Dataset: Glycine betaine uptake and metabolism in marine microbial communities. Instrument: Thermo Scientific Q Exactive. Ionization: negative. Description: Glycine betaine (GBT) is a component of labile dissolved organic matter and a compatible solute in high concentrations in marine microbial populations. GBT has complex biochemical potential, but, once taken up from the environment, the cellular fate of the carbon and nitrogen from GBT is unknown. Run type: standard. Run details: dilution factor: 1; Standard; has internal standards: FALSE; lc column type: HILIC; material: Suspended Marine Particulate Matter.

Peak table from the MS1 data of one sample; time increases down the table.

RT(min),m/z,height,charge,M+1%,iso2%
11.46,338.896,9.9e4,-,-,-
11.47,192.972,1.4e5,-,-,-
11.49,60.870,4.9e5,-,-,-
11.49,346.872,1.3e5,-,-,-
11.49,322.919,1.2e5,-,-,-
11.49,304.921,1.0e5,-,-,-
11.49,162.959,9.4e4,-,-,-
11.49,253.903,9.2e4,-,-,-
11.50,72.992,1.5e5,-,-,-
11.50,102.055,1.3e5,-,-,-
11.52,61.027,3.2e5,-,-,-
11.52,188.954,2.1e5,-,-,-
11.52,257.921,1.3e5,-,-,-
11.53,114.935,2.6e5,-,-,-
11.53,80.011,2.2e5,-,-,-
11.53,115.003,1.2e5,-,-,-
11.55,61.998,2.3e5,-,-,-
11.55,199.170,1.3e5,-,-,-
11.56,60.870,5.5e5,-,-,-
11.56,61.026,3.2e5,-,-,-
11.56,60.957,2.4e5,-,-,-
11.56,215.074,1.4e5,-,-,-
11.56,214.080,1.3e5,-,-,-
11.58,136.051,5.6e5,-,-,-
11.58,267.073,5.2e5,-,-,-
11.58,134.035,4.7e5,-,-,-
11.58,82.040,3.9e5,-,-,-
11.58,90.009,2.7e5,-,-,-
11.58,97.040,1.9e5,-,-,-
11.58,144.056,1.8e5,-,-,-
11.58,96.008,1.4e5,-,-,-
11.58,222.930,8.8e4,-,-,-
11.59,318.096,4.2e5,-,-,-
11.59,171.006,2.7e5,-,-,-
11.59,61.036,2.5e5,-,-,-
11.59,60.978,1.6e5,-,-,-
11.59,331.000,1.5e5,-,-,-
11.59,210.059,1.4e5,-,-,-
11.59,256.096,1.3e5,-,-,-
11.61,134.981,2.2e5,-,-,-
11.61,146.072,2.1e5,-,-,-
11.61,109.941,1.2e5,-,-,-
11.62,148.051,6.7e5,-,-,-
11.62,105.045,5.5e5,-,-,-
11.62,120.056,5.4e5,-,-,-
11.62,118.040,5.3e5,-,-,-
11.62,130.040,5.2e5,-,-,-
11.62,171.067,5.1e5,-,-,-
11.62,92.024,5.0e5,-,-,-
11.62,157.051,4.9e5,-,-,-
11.62,122.035,4.2e5,-,-,-
11.62,123.055,4.0e5,-,-,-
11.62,159.067,3.7e5,-,-,-
11.62,198.078,2.9e5,-,-,-
11.62,86.024,2.8e5,-,-,-
11.62,172.062,2.8e5,-,-,-
11.62,162.067,2.3e5,-,-,-
11.62,173.083,2.0e5,-,-,-
11.62,114.019,1.8e5,-,-,-
11.62,100.039,1.4e5,-,-,-
11.64,189.077,2.1e5,-,-,-
11.64,213.089,1.2e5,-,-,-
11.64,237.124,1.1e5,-,-,-
11.64,236.915,1.1e5,-,-,-
11.67,249.970,1.2e5,-,-,-
11.69,143.107,2.8e5,-,-,-
11.70,114.935,3.9e5,-,-,-
11.70,145.061,2.1e5,-,-,-
11.72,194.905,1.4e5,-,-,-
11.72,80.916,1.2e5,-,-,-
11.73,280.104,1.2e5,-,-,-
11.75,272.925,2.1e5,-,-,-
11.75,122.966,1.2e5,-,-,-
11.78,60.967,6.8e5,-,-,-
11.78,147.029,1.3e5,-,-,-
11.79,103.998,4.4e5,-,-,-
11.81,63.999,1.6e5,-,-,-
11.81,99.925,1.2e5,-,-,-
11.82,211.037,2.9e5,-,-,-
11.82,331.115,2.3e5,-,-,-
11.82,228.000,1.8e5,-,-,-
11.82,173.977,1.1e5,-,-,-
11.84,136.051,4.6e5,-,-,-
11.84,82.029,4.0e5,-,-,-
11.84,60.979,2.7e5,-,-,-
11.84,60.947,2.6e5,-,-,-
11.84,138.066,1.4e5,-,-,-
11.84,346.872,9.8e4,-,-,-
11.86,341.109,3.1e5,-,-,-
11.86,226.054,1.9e5,-,-,-
11.86,129.091,1.8e5,-,-,-
11.86,208.950,9.8e4,-,-,-
11.87,114.935,2.7e5,-,-,-
11.87,80.916,1.7e5,-,-,-
11.89,60.957,2.4e5,-,-,-
11.89,61.010,1.9e5,-,-,-
11.89,171.138,1.8e5,-,-,-
11.89,85.028,1.5e5,-,-,-
11.90,228.003,2.1e5,-,-,-
11.90,248.922,1.6e5,-,-,-
11.92,61.998,2.0e5,-,-,-
11.93,192.972,1.1e5,-,-,-
11.93,338.896,9.9e4,-,-,-
11.95,146.072,1.4e5,-,-,-
11.96,110.035,1.2e5,-,-,-
11.96,322.919,1.2e5,-,-,-
11.98,61.036,2.5e5,-,-,-
11.98,162.067,1.7e5,-,-,-
11.99,222.930,9.2e4,-,-,-
11.99,191.094,8.9e4,-,-,-
12.01,114.935,2.6e5,-,-,-
12.01,172.062,1.9e5,-,-,-
12.01,253.903,1.5e5,-,-,-
12.01,149.046,1.3e5,-,-,-
12.03,222.915,1.8e5,-,-,-
12.04,145.051,6.3e5,-,-,-
12.04,130.040,5.4e5,-,-,-
12.04,131.035,5.0e5,-,-,-
12.04,157.051,5.0e5,-,-,-
12.04,171.067,4.2e5,-,-,-
12.04,121.051,4.1e5,-,-,-
12.04,148.051,3.6e5,-,-,-
12.04,159.067,2.7e5,-,-,-
12.04,147.067,2.4e5,-,-,-
12.04,202.073,2.1e5,-,-,-
12.04,214.933,1.9e5,-,-,-
12.04,177.078,1.7e5,-,-,-
12.04,90.009,1.7e5,-,-,-
12.04,146.035,1.4e5,-,-,-
12.06,61.005,2.2e5,-,-,-
12.06,124.051,1.5e5,-,-,-
12.07,74.024,1.6e5,-,-,-
12.07,346.056,1.3e5,-,-,-
12.09,80.916,1.1e5,-,-,-
12.12,96.969,4.9e5,-,-,-
12.12,114.935,3.3e5,-,-,-
12.13,117.928,1.5e5,-,-,-
12.15,89.023,1.1e5,-,-,-
12.17,78.918,9.2e4,-,-,-
12.20,60.967,4.4e5,-,-,-
12.20,168.027,3.1e5,-,-,-
12.21,102.055,3.1e5,-,-,-
12.23,128.034,4.1e5,-,-,-
12.23,226.018,2.1e5,-,-,-
12.23,284.009,1.2e5,-,-,-
12.26,186.025,3.2e5,-,-,-
12.27,138.019,1.4e5,-,-,-
12.27,143.070,1.0e5,-,-,-
12.29,113.023,7.3e4,-,-,-
12.32,82.040,2.0e5,-,-,-
12.32,85.028,1.7e5,-,-,-
12.32,107.024,1.3e5,-,-,-
12.32,346.872,1.0e5,-,-,-
12.34,161.045,2.1e5,-,-,-
12.34,331.000,1.3e5,-,-,-
12.35,214.048,2.5e5,-,-,-
12.35,76.969,1.4e5,-,-,-
12.37,184.937,3.7e5,-,-,-
12.38,61.017,6.8e5,-,-,-
12.38,60.967,6.3e5,-,-,-
12.38,117.018,2.5e5,-,-,-
12.38,115.003,1.1e5,-,-,-
12.40,186.933,1.9e5,-,-,-
12.40,110.035,1.8e5,-,-,-
12.42,75.993,3.3e5,-,-,-
12.42,136.051,3.1e5,-,-,-
12.42,132.029,2.2e5,-,-,-
12.42,175.062,2.0e5,-,-,-
12.42,110.984,1.9e5,-,-,-
12.42,199.170,1.5e5,-,-,-
12.43,114.935,2.7e5,-,-,-
12.43,144.056,1.3e5,-,-,-
12.45,163.062,3.6e5,-,-,-
12.45,190.974,3.0e5,-,-,-
12.45,133.051,2.0e5,-,-,-
12.45,189.078,1.6e5,-,-,-
12.45,147.067,1.6e5,-,-,-
12.45,138.019,1.4e5,-,-,-
12.45,121.040,1.3e5,-,-,-
12.45,177.078,1.3e5,-,-,-
12.45,149.046,8.7e4,-,-,-
12.48,61.027,2.8e5,-,-,-
12.48,78.958,1.5e5,-,-,-
12.50,145.051,6.8e5,-,-,-
12.50,114.935,3.6e5,-,-,-
12.50,186.078,3.4e5,-,-,-
12.50,172.062,1.9e5,-,-,-
12.50,257.922,1.2e5,-,-,-
12.50,187.062,1.1e5,-,-,-
12.50,171.102,9.7e4,-,-,-
12.51,114.019,1.2e5,-,-,-
12.51,232.924,1.0e5,-,-,-
12.51,230.967,8.7e4,-,-,-
12.53,265.910,1.6e5,-,-,-
12.53,162.066,1.4e5,-,-,-
12.54,129.055,1.6e5,-,-,-
12.54,214.081,1.6e5,-,-,-
12.56,147.029,3.6e5,-,-,-
12.57,101.023,2.2e5,-,-,-
12.57,228.001,2.0e5,-,-,-
12.59,65.013,4.0e5,-,-,-
12.59,272.925,2.7e5,-,-,-
12.59,82.040,2.2e5,-,-,-
12.59,198.956,1.9e5,-,-,-
12.59,99.019,1.3e5,-,-,-
12.59,74.024,1.2e5,-,-,-
12.61,131.035,5.1e5,-,-,-
12.61,171.067,4.1e5,-,-,-
12.61,163.062,3.6e5,-,-,-
12.61,210.059,1.1e5,-,-,-
12.64,280.906,2.4e5,-,-,-
12.64,60.974,2.2e5,-,-,-
12.64,139.937,1.2e5,-,-,-
12.64,174.974,1.0e5,-,-,-
12.65,145.013,1.5e5,-,-,-
12.65,138.019,1.2e5,-,-,-
12.67,245.914,1.3e5,-,-,-
12.67,177.077,1.3e5,-,-,-
12.69,92.024,3.5e5,-,-,-
12.69,147.067,1.6e5,-,-,-
12.69,304.921,1.2e5,-,-,-
12.70,60.870,5.2e5,-,-,-
12.70,265.910,2.0e5,-,-,-
12.70,199.170,1.3e5,-,-,-
12.72,137.940,5.9e5,-,-,-
12.72,61.004,2.7e5,-,-,-
12.72,171.006,2.3e5,-,-,-
12.72,249.970,1.3e5,-,-,-
12.72,144.056,1.1e5,-,-,-
12.73,114.935,3.1e5,-,-,-
12.73,184.007,1.0e5,-,-,-
12.75,122.035,2.9e5,-,-,-
12.75,60.978,2.6e5,-,-,-
12.75,124.051,2.3e5,-,-,-
12.75,175.062,2.2e5,-,-,-
12.75,111.055,2.0e5,-,-,-
12.75,143.070,9.9e4,-,-,-
12.76,109.941,2.1e5,-,-,-
12.76,284.268,1.4e5,-,-,-
12.76,115.003,1.1e5,-,-,-
12.78,60.967,5.5e5,-,-,-
12.78,222.915,1.4e5,-,-,-
12.79,76.990,3.7e5,-,-,-
12.79,61.998,2.1e5,-,-,-
12.79,96.008,1.5e5,-,-,-
12.79,192.972,1.4e5,-,-,-
12.79,117.928,1.3e5,-,-,-
12.81,181.014,1.3e5,-,-,-
12.81,331.000,1.2e5,-,-,-
12.82,157.086,9.8e4,-,-,-
12.84,114.935,3.5e5,-,-,-
12.87,60.957,2.8e5,-,-,-
12.89,213.073,1.6e5,-,-,-
12.89,125.899,1.5e5,-,-,-
12.89,227.202,9.1e4,-,-,-
12.92,122.966,8.7e4,-,-,-
12.95,322.919,1.7e5,-,-,-
12.98,103.998,6.6e5,-,-,-
13.00,121.028,5.6e5,-,-,-
13.00,148.961,5.3e5,-,-,-
13.00,103.003,3.7e5,-,-,-
13.00,227.999,2.1e5,-,-,-
13.01,82.040,1.4e5,-,-,-
13.03,265.910,2.3e5,-,-,-
13.03,61.010,1.6e5,-,-,-
13.03,192.972,1.5e5,-,-,-
13.04,118.040,5.3e5,-,-,-
13.04,130.040,4.0e5,-,-,-
13.04,131.035,3.2e5,-,-,-
13.04,222.915,1.6e5,-,-,-
13.04,177.078,1.4e5,-,-,-
13.06,256.911,1.8e5,-,-,-
13.07,114.935,3.7e5,-,-,-
13.09,64.000,1.4e5,-,-,-
13.09,96.008,9.3e4,-,-,-
13.09,87.019,8.9e4,-,-,-
13.11,145.051,5.3e5,-,-,-
13.11,121.051,4.5e5,-,-,-
13.11,122.035,3.6e5,-,-,-
13.11,124.051,2.4e5,-,-,-
13.11,256.947,2.1e5,-,-,-
13.11,110.035,1.7e5,-,-,-
13.11,138.066,1.7e5,-,-,-
13.11,162.067,1.4e5,-,-,-
13.11,114.019,1.4e5,-,-,-
13.11,147.067,1.2e5,-,-,-
13.11,240.946,9.9e4,-,-,-
13.12,61.006,1.8e5,-,-,-
13.12,95.024,1.6e5,-,-,-
13.14,82.040,1.8e5,-,-,-
13.14,245.914,1.6e5,-,-,-
13.15,172.976,3.6e5,-,-,-
13.15,274.909,1.5e5,-,-,-
13.15,107.933,1.3e5,-,-,-
13.15,173.977,9.4e4,-,-,-
13.17,138.019,1.5e5,-,-,-
13.17,115.003,1.3e5,-,-,-
13.18,206.952,2.5e5,-,-,-
13.18,174.974,1.4e5,-,-,-
13.20,61.017,6.7e5,-,-,-
13.20,244.925,9.6e4,-,-,-
13.21,114.935,3.3e5,-,-,-
13.21,166.054,1.6e5,-,-,-
13.23,248.922,1.3e5,-,-,-
13.23,87.019,1.1e5,-,-,-
13.25,322.919,1.3e5,-,-,-
13.26,132.983,6.5e5,-,-,-
13.26,213.073,1.7e5,-,-,-
13.26,284.268,1.6e5,-,-,-
13.26,89.023,1.4e5,-,-,-
13.26,180.989,9.0e4,-,-,-
13.28,237.124,1.1e5,-,-,-
13.29,65.013,4.6e5,-,-,-
13.29,138.066,2.2e5,-,-,-
13.29,97.040,1.3e5,-,-,-
13.31,92.024,4.6e5,-,-,-
13.31,163.062,4.0e5,-,-,-
13.31,175.062,2.6e5,-,-,-
13.31,189.077,2.3e5,-,-,-
13.31,110.035,2.3e5,-,-,-
13.32,157.051,3.9e5,-,-,-
13.32,61.027,3.3e5,-,-,-
13.32,227.997,2.2e5,-,-,-
13.32,177.077,1.6e5,-,-,-
13.32,304.921,1.5e5,-,-,-
13.34,199.170,1.8e5,-,-,-
13.34,129.055,1.7e5,-,-,-
13.35,331.000,1.1e5,-,-,-
13.37,246.930,2.6e5,-,-,-
13.37,188.954,2.1e5,-,-,-
13.37,249.970,1.3e5,-,-,-
13.38,191.975,1.1e5,-,-,-
13.40,60.967,6.7e5,-,-,-
13.40,213.073,1.7e5,-,-,-
13.42,125.899,1.4e5,-,-,-
13.42,192.972,1.3e5,-,-,-
13.45,133.984,2.0e5,-,-,-
13.45,85.028,1.8e5,-,-,-
13.46,61.998,2.2e5,-,-,-
13.46,158.007,2.1e5,-,-,-
13.46,115.003,1.3e5,-,-,-
13.48,157.086,2.0e5,-,-,-
13.48,112.998,1.8e5,-,-,-
13.48,227.994,1.5e5,-,-,-
13.51,230.967,1.2e5,-,-,-
13.52,136.051,6.5e5,-,-,-
13.52,68.013,6.2e5,-,-,-
13.52,148.051,6.1e5,-,-,-
13.52,66.009,5.9e5,-,-,-
13.52,121.051,5.5e5,-,-,-
13.52,122.035,5.1e5,-,-,-
13.52,159.067,4.8e5,-,-,-
13.52,134.035,4.7e5,-,-,-
13.52,95.024,4.6e5,-,-,-
13.52,82.029,4.5e5,-,-,-
13.52,81.045,4.4e5,-,-,-
13.52,108.019,4.0e5,-,-,-
13.52,65.997,4.0e5,-,-,-
13.52,61.027,3.7e5,-,-,-
13.52,110.035,3.5e5,-,-,-
13.52,111.055,3.3e5,-,-,-
13.52,147.067,3.2e5,-,-,-
13.52,177.078,2.6e5,-,-,-
13.52,90.009,2.6e5,-,-,-
13.52,99.019,2.5e5,-,-,-
13.52,161.046,2.4e5,-,-,-
13.52,172.062,2.3e5,-,-,-
13.52,138.066,2.3e5,-,-,-
13.52,97.040,2.2e5,-,-,-
13.52,74.024,2.1e5,-,-,-
13.52,111.019,2.0e5,-,-,-
13.52,149.046,1.9e5,-,-,-
13.52,187.062,1.5e5,-,-,-
13.52,216.089,1.4e5,-,-,-
13.52,214.080,9.3e4,-,-,-
13.52,286.889,9.0e4,-,-,-
13.54,163.062,5.4e5,-,-,-
13.54,124.051,3.6e5,-,-,-
13.54,150.066,3.6e5,-,-,-
13.54,107.024,3.0e5,-,-,-
13.54,186.078,2.9e5,-,-,-
13.54,162.067,2.7e5,-,-,-
13.54,137.035,1.6e5,-,-,-
13.54,210.059,1.4e5,-,-,-
13.54,72.992,1.3e5,-,-,-
13.54,253.903,1.1e5,-,-,-
13.54,203.928,1.1e5,-,-,-
13.54,141.000,8.7e4,-,-,-
13.56,114.935,3.3e5,-,-,-
13.56,274.910,1.2e5,-,-,-
13.57,227.998,2.2e5,-,-,-
13.57,96.008,1.8e5,-,-,-
13.57,63.999,1.6e5,-,-,-
13.57,190.073,1.4e5,-,-,-
13.57,198.078,1.4e5,-,-,-
13.57,185.082,1.1e5,-,-,-
13.59,226.054,1.4e5,-,-,-
13.59,80.916,1.4e5,-,-,-
13.59,191.975,1.3e5,-,-,-
13.60,171.067,4.2e5,-,-,-
